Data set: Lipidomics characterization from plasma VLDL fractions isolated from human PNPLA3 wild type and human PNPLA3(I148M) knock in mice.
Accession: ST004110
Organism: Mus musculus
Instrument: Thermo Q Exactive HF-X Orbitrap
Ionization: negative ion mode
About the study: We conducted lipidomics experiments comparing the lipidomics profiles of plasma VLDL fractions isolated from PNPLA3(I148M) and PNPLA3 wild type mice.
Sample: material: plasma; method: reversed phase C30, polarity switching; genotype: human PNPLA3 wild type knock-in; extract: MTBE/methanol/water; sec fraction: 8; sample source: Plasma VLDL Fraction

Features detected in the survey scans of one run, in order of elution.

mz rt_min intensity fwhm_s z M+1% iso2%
414.1248 13.27 1.1e5 18 - - -
600.9198 13.27 7.4e4 5 - - -
202.9178 13.27 6.9e4 24 - - -
355.1240 13.27 6.0e4 8 - - -
230.0977 13.27 4.9e4 6 - - -
317.0968 13.28 1.2e5 36 - - -
507.2075 13.28 1.1e5 37 - - -
453.4318 13.28 9.4e4 28 - - -
301.1151 13.28 8.8e4 27 - - -
701.5854 13.28 8.0e4 36 - - -
556.8718 13.28 6.7e4 14 - - -
554.9394 13.28 6.7e4 21 - - -
632.8836 13.28 5.7e4 3 - - -
359.1081 13.30 1.8e5 34 - - -
249.9639 13.30 1.0e5 11 - - -
300.0815 13.30 9.3e4 52 - - -
315.0819 13.30 8.0e4 36 - - -
756.9463 13.30 8.0e4 19 - - -
840.9454 13.30 6.9e4 8 - - -
572.8217 13.30 6.2e4 14 - - -
413.0909 13.31 9.7e4 8 - - -
331.1129 13.31 7.7e4 7 - - -
292.0899 13.31 5.1e4 10 - - -
372.1139 13.33 1.9e5 19 - - -
590.8981 13.33 7.9e4 32 - - -
200.9190 13.33 7.5e4 21 - - -
212.9649 13.33 5.8e4 9 - - -
624.8596 13.34 1.1e5 45 - - -
642.8075 13.34 9.0e4 34 - - -
325.1845 13.34 7.2e4 26 - - -
342.0534 13.34 6.1e4 6 - - -
228.9052 13.36 1.6e5 10 - - -
285.9090 13.36 8.7e4 14 - - -
248.7301 13.36 8.0e4 8 - - -
358.0866 13.36 7.1e4 15 - - -
222.8782 13.36 4.3e4 7 - - -
350.8676 13.37 7.5e4 15 - - -
249.9639 13.39 1.2e5 11 - - -
224.9328 13.40 1.0e5 6 - - -
232.9318 13.42 8.6e4 10 - - -
225.8969 13.42 7.8e4 9 - - -
218.0780 13.42 6.1e4 7 - - -
329.1581 13.42 5.3e4 7 - - -
701.5858 13.42 5.2e4 8 - - -
304.9143 13.44 1.1e5 7 - - -
616.8706 13.44 9.3e4 28 - - -
278.1109 13.44 7.9e4 32 - - -
638.8137 13.44 4.6e4 5 - - -
357.1529 13.45 7.4e4 5 - - -
573.8908 13.45 5.0e4 6 - - -
508.8939 13.46 5.3e4 6 - - -
467.9487 13.46 4.9e4 8 - - -
357.1166 13.48 8.4e4 9 - - -
602.8544 13.48 7.5e4 7 - - -
212.9649 13.48 5.6e4 11 - - -
522.9112 13.48 5.4e4 8 - - -
245.9889 13.51 7.3e4 24 - - -
294.1792 13.51 7.2e4 9 - - -
644.8053 13.52 7.4e4 7 - - -
344.0909 13.52 6.1e4 9 - - -
224.9287 13.54 1.4e5 13 - - -
708.5470 13.54 1.1e5 8 - - -
352.8544 13.54 1.1e5 7 - - -
248.8286 13.54 1.1e5 27 - - -
634.8815 13.54 5.5e4 11 - - -
231.0485 13.55 6.9e4 40 - - -
292.0904 13.55 6.5e4 5 - - -
253.1448 13.57 9.2e4 45 - - -
285.9091 13.57 7.6e4 14 - - -
642.8082 13.57 5.1e4 5 - - -
403.0932 13.58 1.0e5 32 - - -
709.6474 13.58 9.7e4 19 - - -
301.5242 13.58 6.4e4 9 - - -
346.9974 13.62 9.3e4 37 - - -
840.9463 13.63 6.4e4 15 - - -
658.8202 13.63 5.8e4 16 - - -
294.9538 13.64 9.4e4 20 - - -
372.1272 13.64 6.4e4 11 - - -
652.8288 13.64 5.6e4 11 - - -
219.0984 13.66 6.2e4 7 - - -
218.0781 13.66 6.1e4 6 - - -
249.9638 13.67 1.2e5 17 - - -
339.9045 13.67 7.3e4 43 - - -
288.9363 13.67 5.4e4 12 - - -
350.8673 13.69 5.5e4 10 - - -
224.9289 13.72 1.4e5 47 - - -
280.0899 13.72 1.0e5 75 - - -
702.5090 13.72 9.3e4 19 - - -
239.9028 13.73 8.4e4 13 - - -
357.1532 13.75 6.1e4 4 - - -
202.9178 13.76 7.6e4 14 - - -
369.1030 13.76 7.3e4 13 - - -
209.1541 13.76 6.0e4 5 - - -
249.1172 13.78 1.1e5 61 - - -
262.9896 13.78 1.0e5 34 - - -
311.1697 13.78 6.6e4 6 - - -
224.9329 13.79 1.1e5 7 - - -
362.9414 13.79 9.4e4 18 - - -
393.9432 13.79 9.0e4 16 - - -
735.5823 13.79 9.0e4 46 - - -
231.1102 13.79 6.5e4 11 - - -
770.9610 13.81 6.4e4 11 - - -
372.1271 13.82 6.5e4 7 - - -
690.9547 13.84 4.9e4 10 - - -
249.9637 13.85 1.0e5 12 - - -
467.4476 13.85 7.4e4 54 - - -
219.0984 13.85 6.5e4 11 - - -
602.8534 13.87 6.5e4 16 - - -
260.9158 13.87 4.8e4 4 - - -
758.6504 13.88 1.0e5 11 - - -
249.2140 13.88 1.0e5 12 - - -
259.9359 13.88 1.0e5 13 - - -
248.9322 13.88 9.3e4 5 - - -
350.8675 13.88 8.0e4 8 - - -
235.9192 13.88 7.9e4 12 - - -
278.1110 13.88 6.7e4 5 - - -
287.0697 13.89 7.0e4 21 - - -
920.9519 13.89 6.5e4 8 - - -
481.4630 13.89 5.7e4 11 - - -
209.1543 13.89 4.9e4 5 - - -
248.7299 13.92 1.2e5 20 - - -
719.5866 13.92 7.1e4 7 - - -
472.9357 13.92 6.7e4 12 - - -
414.1244 13.92 6.4e4 15 - - -
425.4003 13.94 1.1e5 21 - - -
582.8821 13.94 8.3e4 52 - - -
610.8427 13.97 7.1e4 16 - - -
507.2076 13.98 7.4e4 6 - - -
294.9538 14.00 1.1e5 17 - - -
248.8305 14.00 9.2e4 8 - - -
362.9416 14.00 8.7e4 17 - - -
371.9016 14.00 7.7e4 9 - - -
355.0873 14.00 6.8e4 21 - - -
658.8192 14.00 5.5e4 11 - - -
701.5850 14.01 9.0e4 13 - - -
616.8698 14.01 8.7e4 16 - - -
689.5848 14.01 6.4e4 5 - - -
624.8597 14.01 6.2e4 7 - - -
770.9609 14.01 5.9e4 7 - - -
315.0821 14.03 7.6e4 15 - - -
227.0281 14.03 7.1e4 18 - - -
260.9160 14.03 6.5e4 4 - - -
369.1032 14.04 8.0e4 31 - - -
247.9836 14.04 5.7e4 8 - - -
735.5820 14.04 5.6e4 6 - - -
640.8103 14.06 6.9e4 11 - - -
642.8079 14.07 6.3e4 5 - - -
756.9453 14.09 7.2e4 45 - - -
245.9890 14.09 6.9e4 10 - - -
249.9640 14.10 1.1e5 11 - - -
758.9435 14.10 7.3e4 8 - - -
805.5810 14.12 9.8e4 16 - - -
249.1175 14.13 9.5e4 46 - - -
290.1195 14.13 9.0e4 90 - - -
688.9577 14.13 6.8e4 6 - - -
399.9601 14.15 6.6e4 9 - - -
236.9298 14.16 1.5e5 12 - - -
346.9974 14.16 9.5e4 22 - - -
500.9065 14.16 6.8e4 15 - - -
248.8271 14.19 9.9e4 46 - - -
840.9460 14.19 8.2e4 19 - - -
301.5240 14.19 6.9e4 6 - - -
466.9447 14.19 4.7e4 5 - - -
237.9309 14.20 7.0e4 5 - - -
481.4636 14.22 6.5e4 11 - - -
719.5868 14.22 5.1e4 14 - - -
208.0495 14.22 4.9e4 7 - - -
262.9896 14.23 5.2e4 8 - - -
228.9053 14.25 7.0e4 25 - - -
439.8890 14.26 8.5e4 16 - - -
495.4792 14.26 4.8e4 4 - - -
688.9581 14.28 7.0e4 6 - - -
248.7300 14.29 1.1e5 25 - - -
659.4680 14.29 5.2e4 9 - - -
202.9179 14.31 8.6e4 34 - - -
237.0757 14.31 8.6e4 88 - - -
239.9030 14.31 6.8e4 10 - - -
762.6029 14.32 7.6e4 14 - - -
301.5289 14.32 6.0e4 9 - - -
288.9361 14.34 5.5e4 5 - - -
339.9045 14.35 7.9e4 34 - - -
285.9092 14.35 7.9e4 12 - - -
357.1529 14.35 7.7e4 7 - - -
411.3848 14.35 6.3e4 13 - - -
209.1543 14.35 5.3e4 51 - - -
795.5643 14.35 5.1e4 6 - - -
312.9111 14.37 1.2e5 60 - - -
353.9547 14.37 1.1e5 108 - - -
362.9415 14.37 9.0e4 37 - - -
224.9322 14.38 1.4e5 21 - - -
814.6018 14.38 8.6e4 16 - - -
649.5146 14.38 7.2e4 11 - - -
500.9068 14.38 6.4e4 17 - - -
371.9014 14.38 5.8e4 9 - - -
484.9550 14.40 9.4e4 17 - - -
342.0533 14.40 6.5e4 28 - - -
854.5930 14.42 1.4e5 11 - - -
550.9452 14.42 8.5e4 32 - - -
358.0870 14.42 7.6e4 26 - - -
640.8106 14.42 7.4e4 22 - - -
329.1585 14.42 5.8e4 11 - - -
262.9896 14.44 7.6e4 14 - - -
300.0814 14.44 7.5e4 30 - - -
218.0780 14.44 7.4e4 12 - - -
581.5271 14.44 7.4e4 9 - - -
455.4118 14.45 8.2e4 6 - - -
636.8782 14.45 8.0e4 4 - - -
514.9216 14.45 6.4e4 15 - - -
536.9294 14.47 1.2e5 41 - - -
232.9320 14.47 9.1e4 33 - - -
413.0908 14.47 7.9e4 15 - - -
840.9474 14.47 7.1e4 6 - - -
793.6306 14.47 5.5e4 5 - - -
325.1844 14.48 9.1e4 55 - - -
396.8915 14.48 8.9e4 49 - - -
590.8977 14.48 7.1e4 18 - - -
227.0281 14.48 6.7e4 11 - - -
278.1111 14.48 6.6e4 13 - - -
642.8071 14.48 4.9e4 6 - - -
1044.8579 14.50 1.9e5 8 1 59 -
301.1154 14.50 8.1e4 5 - - -
482.9575 14.50 7.4e4 56 - - -
371.9016 14.50 7.1e4 13 - - -
372.1269 14.50 5.6e4 5 - - -
455.1519 14.50 5.4e4 18 - - -
844.9493 14.50 4.4e4 6 - - -
443.1515 14.51 9.1e4 26 - - -
239.9029 14.51 5.8e4 8 - - -
640.6254 14.53 7.9e4 6 - - -
203.0600 14.53 6.2e4 17 - - -
1110.8798 14.53 5.8e4 5 - - -
534.9318 14.53 5.2e4 8 - - -
466.9446 14.54 6.6e4 11 - - -
355.0872 14.54 6.3e4 12 - - -
719.5873 14.54 6.0e4 4 - - -
430.9288 14.54 5.4e4 4 - - -
253.1448 14.56 8.6e4 27 - - -
652.8288 14.56 8.5e4 55 - - -
701.5856 14.56 6.6e4 21 - - -
486.9534 14.56 5.1e4 6 - - -
735.5827 14.57 7.7e4 15 - - -
550.8807 14.57 7.6e4 11 - - -
372.9017 14.57 5.2e4 8 - - -
317.0968 14.59 1.0e5 59 - - -
357.1529 14.59 7.0e4 7 - - -
658.8196 14.59 6.9e4 23 - - -
231.0485 14.59 6.5e4 18 - - -
385.1346 14.59 5.2e4 7 - - -
831.5957 14.60 9.9e4 12 - - -
573.8916 14.60 6.7e4 8 - - -
756.9450 14.60 6.3e4 11 - - -
455.4112 14.62 6.2e4 10 - - -
235.9192 14.63 8.1e4 48 - - -
458.8947 14.63 6.4e4 14 - - -
830.5928 14.64 1.7e5 11 - - -
457.1665 14.64 6.9e4 11 - - -
507.2073 14.66 8.0e4 28 - - -
249.2141 14.66 7.0e4 6 - - -
386.1299 14.66 5.3e4 11 - - -
248.7299 14.67 1.1e5 10 - - -
582.8823 14.67 8.7e4 29 - - -
247.9834 14.67 4.1e4 7 - - -
285.9092 14.69 9.4e4 30 - - -
203.0600 14.69 7.2e4 20 - - -
415.9254 14.69 5.2e4 7 - - -
315.0819 14.70 7.1e4 32 - - -
762.6020 14.70 6.5e4 8 - - -
237.0756 14.70 6.3e4 16 - - -
355.0871 14.70 6.0e4 14 - - -
642.8072 14.70 5.5e4 9 - - -
236.1056 14.70 4.8e4 7 - - -
238.0078 14.72 8.8e4 87 - - -
552.9420 14.72 6.9e4 11 - - -
288.9363 14.72 6.7e4 12 - - -
301.5256 14.72 6.2e4 15 - - -
230.0415 14.73 7.1e4 24 - - -
346.9972 14.73 5.8e4 11 - - -
731.6235 14.75 7.0e4 8 - - -
247.7942 14.76 8.1e4 5 - - -
350.8676 14.79 6.1e4 19 - - -
455.4108 14.81 6.6e4 17 - - -
550.8806 14.82 7.1e4 15 - - -
399.9600 14.82 6.9e4 9 - - -
250.9807 14.84 1.4e5 7 - - -
247.9832 14.84 1.3e5 6 - - -
371.9013 14.84 1.0e5 16 - - -
414.1248 14.84 7.7e4 20 - - -
260.9159 14.84 6.0e4 10 - - -
208.0494 14.84 4.6e4 6 - - -
262.9895 14.85 7.5e4 45 - - -
339.9043 14.85 6.5e4 15 - - -
756.9441 14.88 6.9e4 10 - - -
216.1176 14.88 5.9e4 12 - - -
616.8704 14.88 5.6e4 18 - - -
249.1177 14.89 9.0e4 17 - - -
814.6020 14.89 8.2e4 14 - - -
230.0414 14.89 7.9e4 35 - - -
443.1511 14.89 7.6e4 22 - - -
659.4669 14.91 6.1e4 7 - - -
358.0869 14.91 4.9e4 8 - - -
225.8970 14.92 1.9e5 4 - - -
362.8761 14.92 1.5e5 15 - - -
248.8292 14.92 1.1e5 54 - - -
369.1034 14.92 8.6e4 16 - - -
1007.8973 14.92 5.8e4 4 - - -
582.8819 14.94 7.5e4 11 - - -
610.8425 14.94 7.3e4 47 - - -
640.8101 14.94 6.6e4 9 - - -
701.5850 14.94 6.6e4 27 - - -
762.6018 14.94 6.1e4 24 - - -
231.0484 14.94 5.5e4 10 - - -
742.5406 14.95 1.4e5 10 - - -
248.7299 14.97 1.0e5 11 - - -
735.5821 14.97 9.9e4 13 - - -
208.0726 14.97 7.7e4 9 - - -
253.1446 14.98 1.0e5 11 - - -
500.9062 15.00 7.7e4 8 - - -
372.1273 15.01 6.8e4 15 - - -
301.5260 15.01 5.6e4 17 - - -
224.9315 15.03 1.3e5 10 - - -
355.0875 15.03 6.6e4 5 - - -
357.1161 15.04 8.7e4 23 - - -
582.9087 15.06 7.0e4 5 - - -
239.9029 15.06 6.9e4 21 - - -
467.9484 15.06 6.4e4 9 - - -
311.1691 15.07 8.7e4 82 - - -
232.9318 15.09 1.7e5 12 - - -
236.9299 15.09 1.6e5 15 - - -
248.9323 15.09 1.1e5 9 - - -
278.1111 15.09 5.9e4 11 - - -
228.9054 15.10 1.8e5 4 - - -
248.7298 15.12 1.1e5 7 - - -
495.4790 15.12 6.2e4 10 - - -
642.8076 15.12 5.1e4 6 - - -
218.0781 15.13 7.8e4 15 - - -
576.8829 15.13 5.2e4 8 - - -
540.8578 15.14 9.6e4 87 - - -
325.1844 15.14 8.2e4 61 - - -
482.9575 15.14 8.1e4 41 - - -
315.0820 15.16 7.5e4 16 - - -
357.1533 15.16 6.1e4 6 - - -
458.8944 15.16 4.2e4 6 - - -
208.0726 15.19 7.9e4 9 - - -
253.1448 15.19 7.6e4 24 - - -
372.1272 15.19 6.9e4 51 - - -
350.8676 15.19 6.1e4 6 - - -
245.9889 15.20 7.6e4 11 - - -
247.9832 15.20 5.6e4 9 - - -
249.9639 15.22 1.3e5 34 - - -
362.9415 15.22 8.4e4 24 - - -
472.9363 15.22 5.6e4 6 - - -
372.9016 15.23 6.7e4 8 - - -
304.9145 15.25 1.3e5 24 - - -
339.9046 15.25 8.1e4 10 - - -
1029.8732 15.25 7.9e4 15 - - -
455.4112 15.26 6.1e4 11 - - -
414.9849 15.26 4.7e4 9 - - -
224.9315 15.28 1.4e5 10 - - -
209.1541 15.28 6.1e4 10 - - -
232.9319 15.29 8.4e4 34 - - -
300.0815 15.29 6.7e4 22 - - -
582.9086 15.29 5.6e4 8 - - -
396.8915 15.31 9.6e4 26 - - -
224.9272 15.32 1.3e5 17 - - -
235.9192 15.32 8.7e4 45 - - -
208.0726 15.32 7.0e4 5 - - -
248.9368 15.34 1.5e5 5 - - -
237.0756 15.34 7.9e4 44 - - -
231.1101 15.34 7.0e4 11 - - -
227.0281 15.34 7.0e4 12 - - -
287.0696 15.35 7.8e4 33 - - -
249.1171 15.35 7.7e4 25 - - -
610.8428 15.35 7.0e4 9 - - -
229.1075 15.35 4.7e4 9 - - -
248.7299 15.37 9.4e4 8 - - -
288.9364 15.37 9.2e4 32 - - -
203.0601 15.37 6.3e4 7 - - -
301.5244 15.37 5.8e4 6 - - -
455.1517 15.38 9.2e4 12 - - -
209.1541 15.38 8.9e4 10 - - -
582.8818 15.39 9.6e4 22 - - -
285.9092 15.41 9.5e4 45 - - -
218.0781 15.41 7.4e4 23 - - -
467.9482 15.41 5.3e4 9 - - -
446.9065 15.42 1.6e5 11 - - -
514.8938 15.42 1.3e5 29 - - -
329.1581 15.42 4.9e4 5 - - -
550.8807 15.44 9.5e4 44 - - -
355.0873 15.44 8.8e4 6 - - -
690.7836 15.45 4.8e4 6 - - -
250.1603 15.47 9.6e4 64 - - -
247.7946 15.48 7.7e4 64 - - -
260.9160 15.48 7.4e4 9 - - -
344.0908 15.48 5.4e4 11 - - -
634.8804 15.50 5.5e4 5 - - -
248.9496 15.51 1.4e5 11 - - -
231.0486 15.51 6.7e4 42 - - -
306.9193 15.51 5.6e4 7 - - -
358.8993 15.53 9.1e4 6 - - -
688.9577 15.53 8.7e4 63 - - -
